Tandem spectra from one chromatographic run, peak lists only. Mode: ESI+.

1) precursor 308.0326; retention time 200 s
| m/z | rel. int. |
|---|---|
| 105.0340 | 29 |
| 116.0562 | 27 |
| 117.0489 | 40 |
| 122.9922 | 24 |
| 130.0682 | 26 |
| 132.0824 | 100 |
| 133.0840 | 32 |
| 133.9878 | 29 |
| 168.9388 | 28 |
| 203.0202 | 17 |

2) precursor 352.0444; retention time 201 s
| m/z | rel. int. |
|---|---|
| 133.0518 | 19 |
| 146.0604 | 30 |
| 148.0763 | 24 |
| 158.0620 | 14 |
| 160.0742 | 30 |
| 161.0798 | 12 |
| 172.0739 | 19 |
| 174.0898 | 21 |
| 189.1016 | 40 |
| 217.0959 | 100 |

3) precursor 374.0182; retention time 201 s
| m/z | rel. int. |
|---|---|
| 113.0696 | 37 |
| 141.8449 | 83 |
| 205.9143 | 57 |
| 213.1017 | 100 |
| 234.9605 | 41 |
| 264.8978 | 50 |
| 279.0064 | 46 |
| 282.9530 | 89 |
| 313.2126 | 42 |
| 327.2154 | 45 |

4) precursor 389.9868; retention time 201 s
| m/z | rel. int. |
|---|---|
| 103.0364 | 90 |
| 149.0257 | 79 |
| 156.8844 | 77 |
| 168.0292 | 96 |
| 266.9392 | 75 |
| 286.9746 | 100 |
| 304.2257 | 94 |
| 313.2056 | 98 |
| 327.2118 | 92 |
| 346.9674 | 77 |

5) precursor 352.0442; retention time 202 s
| m/z | rel. int. |
|---|---|
| 132.0466 | 16 |
| 146.0595 | 23 |
| 148.0754 | 16 |
| 159.0710 | 17 |
| 160.0757 | 72 |
| 161.0801 | 22 |
| 172.0760 | 20 |
| 174.0905 | 37 |
| 189.1017 | 35 |
| 217.0964 | 100 |

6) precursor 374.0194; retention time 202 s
| m/z | rel. int. |
|---|---|
| 144.0771 | 91 |
| 213.1035 | 57 |
| 242.7921 | 96 |
| 255.0881 | 74 |
| 258.9777 | 96 |
| 275.0481 | 100 |
| 289.7191 | 53 |
| 301.0061 | 64 |
| 313.2058 | 87 |
| 326.2408 | 45 |

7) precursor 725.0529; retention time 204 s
| m/z | rel. int. |
|---|---|
| 164.9173 | 16 |
| 317.9615 | 15 |
| 368.0278 | 22 |
| 374.1509 | 100 |
| 375.1267 | 27 |
| 376.1552 | 20 |
| 426.0680 | 16 |
| 431.8098 | 18 |
| 461.9081 | 16 |
| 562.8053 | 16 |

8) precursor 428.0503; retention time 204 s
| m/z | rel. int. |
|---|---|
| 117.0598 | 39 |
| 121.0620 | 34 |
| 130.0638 | 47 |
| 132.0793 | 100 |
| 143.0804 | 47 |
| 204.9277 | 36 |
| 215.1189 | 34 |
| 226.8980 | 50 |
| 307.0376 | 42 |
| 345.7902 | 37 |

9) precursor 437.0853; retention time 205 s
| m/z | rel. int. |
|---|---|
| 174.0811 | 100 |
| 217.1036 | 86 |
| 222.1442 | 14 |
| 273.1172 | 84 |
| 341.2563 | 34 |
| 377.1242 | 10 |
| 378.8422 | 62 |
| 390.1124 | 80 |
| 409.1167 | 24 |
| 435.2322 | 84 |

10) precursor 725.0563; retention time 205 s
| m/z | rel. int. |
|---|---|
| 213.1075 | 35 |
| 317.0320 | 28 |
| 329.2493 | 27 |
| 374.1446 | 100 |
| 375.1527 | 56 |
| 424.7949 | 38 |
| 526.5834 | 31 |
| 544.8477 | 33 |
| 579.6910 | 34 |
| 616.1526 | 26 |

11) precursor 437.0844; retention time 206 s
| m/z | rel. int. |
|---|---|
| 171.1110 | 89 |
| 189.0451 | 72 |
| 233.9735 | 86 |
| 260.9643 | 89 |
| 266.9787 | 72 |
| 286.3585 | 72 |
| 287.3259 | 100 |
| 317.1139 | 91 |
| 336.9320 | 78 |
| 393.2047 | 72 |

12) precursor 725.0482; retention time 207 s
| m/z | rel. int. |
|---|---|
| 176.0352 | 15 |
| 177.0480 | 16 |
| 206.9355 | 17 |
| 213.0991 | 13 |
| 303.1615 | 14 |
| 374.1439 | 100 |
| 375.1495 | 20 |
| 397.8715 | 15 |
| 463.7407 | 14 |
| 570.2236 | 16 |

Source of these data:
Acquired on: maXis
Preparation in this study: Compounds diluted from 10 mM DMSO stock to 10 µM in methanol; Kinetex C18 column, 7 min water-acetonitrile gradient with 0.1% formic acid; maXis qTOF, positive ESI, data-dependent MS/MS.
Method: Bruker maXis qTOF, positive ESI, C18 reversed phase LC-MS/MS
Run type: standard
Material: natural product library compound MLS001049027
Study: NIH Natural Products Library
